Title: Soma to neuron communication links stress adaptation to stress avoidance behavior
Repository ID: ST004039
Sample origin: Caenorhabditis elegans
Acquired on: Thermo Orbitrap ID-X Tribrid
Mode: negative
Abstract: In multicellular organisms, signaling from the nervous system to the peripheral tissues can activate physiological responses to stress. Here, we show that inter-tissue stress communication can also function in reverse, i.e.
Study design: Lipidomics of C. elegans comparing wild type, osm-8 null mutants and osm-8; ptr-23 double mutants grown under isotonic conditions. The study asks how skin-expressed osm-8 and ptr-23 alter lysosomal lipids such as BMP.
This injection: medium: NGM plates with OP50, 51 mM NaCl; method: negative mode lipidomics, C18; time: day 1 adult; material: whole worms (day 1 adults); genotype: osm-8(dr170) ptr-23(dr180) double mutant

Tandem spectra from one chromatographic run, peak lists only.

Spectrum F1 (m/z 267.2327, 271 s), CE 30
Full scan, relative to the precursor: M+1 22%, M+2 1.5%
267.1581 1
267.1720 1
267.2329 100
267.2935 1
267.3080 1

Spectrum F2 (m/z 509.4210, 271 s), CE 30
97.0659 15
110.0016 11
112.9861 10
143.9826 10
289.2085 10
509.4200 100

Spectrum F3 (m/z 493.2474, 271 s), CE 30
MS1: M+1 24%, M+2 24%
59.0140 19
98.8659 10
219.0513 100
268.9843 12
291.7101 9
433.2236 49
472.2034 10

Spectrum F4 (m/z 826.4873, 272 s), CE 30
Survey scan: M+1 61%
191.0174 46
219.1380 40
281.2495 100
440.9906 39
753.3680 42

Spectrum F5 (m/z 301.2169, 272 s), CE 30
59.0139 100
87.0089 39
246.7457 24

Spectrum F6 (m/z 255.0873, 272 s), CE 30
255.1616 1
255.2019 3
255.2327 100
255.3035 1

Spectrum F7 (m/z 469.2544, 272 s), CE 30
59.0139 98
59.0882 45
243.8951 42
305.2483 100
387.2516 70

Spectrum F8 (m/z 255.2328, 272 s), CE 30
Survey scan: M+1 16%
255.1628 1
255.2010 4
255.2327 100
255.3033 1

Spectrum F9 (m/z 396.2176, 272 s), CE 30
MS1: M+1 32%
104.1933 1
172.7261 1
396.2180 100

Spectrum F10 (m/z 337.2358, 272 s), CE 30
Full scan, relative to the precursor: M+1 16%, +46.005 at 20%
59.0139 22
62.0653 7
255.2326 100
337.2362 18

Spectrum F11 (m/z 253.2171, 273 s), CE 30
114.2317 9
136.7079 11
184.7711 12
209.1546 66
238.9847 12
253.2176 100

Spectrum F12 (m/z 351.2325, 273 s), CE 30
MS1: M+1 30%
55.9566 1
58.8915 1
59.0137 1
69.9375 1
127.1168 1
169.8957 1
351.2328 100

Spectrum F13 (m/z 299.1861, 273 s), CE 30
59.0139 81
73.9727 38
82.8932 33
87.0093 60
217.0032 97
241.0051 32
281.2121 50
282.9897 38
299.1895 100

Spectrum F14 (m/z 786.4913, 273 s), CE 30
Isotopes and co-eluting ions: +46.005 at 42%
111.1338 34
209.1193 100
281.2472 51
295.2650 41
500.2745 34

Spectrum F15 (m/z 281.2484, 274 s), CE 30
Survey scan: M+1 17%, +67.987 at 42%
281.1829 1
281.2486 100
281.3300 1

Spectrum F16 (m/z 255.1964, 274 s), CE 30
255.1614 1
255.2017 3
255.2328 100
255.2870 1
255.3029 1

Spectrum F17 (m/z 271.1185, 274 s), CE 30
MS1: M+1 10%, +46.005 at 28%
73.0293 27
87.0086 53
90.0910 22
106.9092 17
108.9657 20
183.1033 22
187.0620 19
227.1303 29
271.1206 100

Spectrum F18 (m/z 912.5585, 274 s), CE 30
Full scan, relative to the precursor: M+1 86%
168.0436 12
281.2491 100
318.8871 11
349.2038 20
535.4030 12
676.4351 11
774.3301 10
838.5336 53

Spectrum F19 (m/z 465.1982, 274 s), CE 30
59.0138 38
78.0648 8
102.9262 8
140.0123 30
196.0383 29
246.7884 9
293.0703 100
405.2881 13
453.1523 9

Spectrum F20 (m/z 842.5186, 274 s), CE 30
267.2312 100
311.3360 22
573.7521 22
621.3724 24
830.3156 25
832.3113 26

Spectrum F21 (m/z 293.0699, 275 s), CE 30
55.6763 36
58.5036 49
157.4486 41
193.1611 74
293.0714 100

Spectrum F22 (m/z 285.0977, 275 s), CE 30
59.0139 100
67.0880 33
87.0087 62
114.8986 29
127.0405 33
267.1973 37

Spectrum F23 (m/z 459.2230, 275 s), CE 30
59.0139 100
73.1089 28
97.0661 32
459.2286 81

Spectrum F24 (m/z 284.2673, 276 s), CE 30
59.0138 9
87.0090 14
118.0381 9
284.2680 100

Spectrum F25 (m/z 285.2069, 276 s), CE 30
59.0139 90
87.0090 43
137.8550 27
176.9792 25
182.0952 28
214.0360 29
267.1982 27
285.2078 100

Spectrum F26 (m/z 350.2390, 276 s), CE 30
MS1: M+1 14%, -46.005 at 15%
59.0138 10
267.2342 21
268.2366 100
350.2387 10

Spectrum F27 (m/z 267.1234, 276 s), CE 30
267.1577 1
267.1725 1
267.2329 100
267.2928 1
267.3081 1

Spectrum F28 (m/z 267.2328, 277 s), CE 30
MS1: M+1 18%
267.1578 1
267.1722 1
267.2329 100
267.2928 1
267.3082 1

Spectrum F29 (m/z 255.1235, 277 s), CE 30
255.1611 1
255.2010 4
255.2327 100
255.2867 1
255.3035 1

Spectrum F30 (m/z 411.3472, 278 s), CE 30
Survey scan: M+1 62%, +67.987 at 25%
193.9842 18
226.7365 17
236.2569 18
351.2338 100
